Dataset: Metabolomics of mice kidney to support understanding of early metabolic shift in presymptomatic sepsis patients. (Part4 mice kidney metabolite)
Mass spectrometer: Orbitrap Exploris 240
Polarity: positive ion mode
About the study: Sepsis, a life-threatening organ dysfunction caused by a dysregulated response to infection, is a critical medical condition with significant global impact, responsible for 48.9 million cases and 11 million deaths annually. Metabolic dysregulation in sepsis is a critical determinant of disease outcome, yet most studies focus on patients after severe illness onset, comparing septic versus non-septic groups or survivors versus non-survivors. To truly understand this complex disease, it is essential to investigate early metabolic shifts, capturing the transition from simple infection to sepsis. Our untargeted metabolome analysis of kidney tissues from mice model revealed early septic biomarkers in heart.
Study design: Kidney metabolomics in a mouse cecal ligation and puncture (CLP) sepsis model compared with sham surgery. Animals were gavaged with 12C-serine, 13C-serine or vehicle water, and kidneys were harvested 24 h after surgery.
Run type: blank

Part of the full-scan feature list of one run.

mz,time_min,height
298.207,8.76,1.1e5
144.066,8.76,8.5e4
331.284,8.77,2.3e5
311.314,8.77,2.2e5
288.225,8.77,1.9e5
159.117,8.77,1.5e5
135.080,8.77,1.4e5
553.408,8.77,1.4e5
175.112,8.77,1.2e5
211.206,8.77,1.0e5
521.328,8.77,9.6e4
313.274,8.78,2.1e5
613.169,8.79,5.5e5
474.354,8.79,4.8e5
603.213,8.79,2.7e5
782.570,8.79,2.6e5
188.128,8.79,1.7e5
107.588,8.80,5.4e5
394.303,8.80,5.2e5
94.292,8.80,5.2e5
878.546,8.80,4.8e5
341.278,8.80,4.5e5
839.640,8.80,4.0e5
840.644,8.80,3.7e5
826.597,8.80,3.7e5
499.265,8.80,3.4e5
210.668,8.80,3.1e5
901.533,8.80,2.9e5
428.333,8.80,2.9e5
91.961,8.80,2.9e5
509.390,8.80,2.6e5
192.972,8.80,2.5e5
136.022,8.80,2.3e5
308.900,8.80,2.1e5
371.315,8.80,2.0e5
71.085,8.80,2.0e5
281.247,8.80,1.8e5
646.437,8.81,5.9e5
581.233,8.81,5.4e5
846.610,8.81,4.6e5
875.076,8.81,4.1e5
758.570,8.81,2.7e5
116.986,8.81,2.6e5
498.257,8.81,2.3e5
131.961,8.81,1.5e5
191.143,8.81,1.4e5
267.172,8.82,5.2e5
497.272,8.82,4.1e5
668.417,8.82,2.6e5
271.238,8.82,2.2e5
344.228,8.82,1.6e5
388.254,8.82,1.4e5
482.378,8.83,3.3e5
635.152,8.83,2.6e5
256.263,8.83,2.0e5
227.201,8.83,1.9e5
133.086,8.83,1.6e5
248.258,8.85,5.3e5
387.214,8.85,5.2e5
310.201,8.85,3.1e5
239.070,8.85,2.9e5
380.300,8.85,2.7e5
145.967,8.85,1.8e5
283.175,8.85,1.8e5
85.065,8.85,1.5e5
322.952,8.85,1.2e5
313.957,8.85,1.1e5
351.099,8.86,2.5e5
277.237,8.86,1.6e5
265.216,8.87,5.3e5
177.091,8.87,2.6e5
318.300,8.87,1.5e5
297.242,8.87,1.4e5
295.226,8.87,7.1e4
269.248,8.88,4.9e5
195.102,8.88,4.8e5
223.097,8.88,3.1e5
332.292,8.88,3.0e5
130.086,8.88,1.2e5
553.408,8.89,2.1e5
681.996,8.89,1.2e5
313.330,8.89,8.6e4
97.065,8.89,8.4e4
381.298,8.90,3.4e5
309.119,8.90,2.6e5
445.277,8.90,1.9e5
83.060,8.90,1.6e5
326.146,8.90,1.1e5
282.279,8.90,7.6e4
251.128,8.91,2.5e5
374.327,8.91,2.0e5
116.071,8.91,1.1e5
413.267,8.91,1.0e5
195.174,8.91,9.9e4
225.185,8.91,9.2e4
225.148,8.91,9.1e4
70.065,8.91,7.8e4
125.096,8.91,7.6e4
537.536,8.91,6.4e4
203.128,8.92,4.0e5
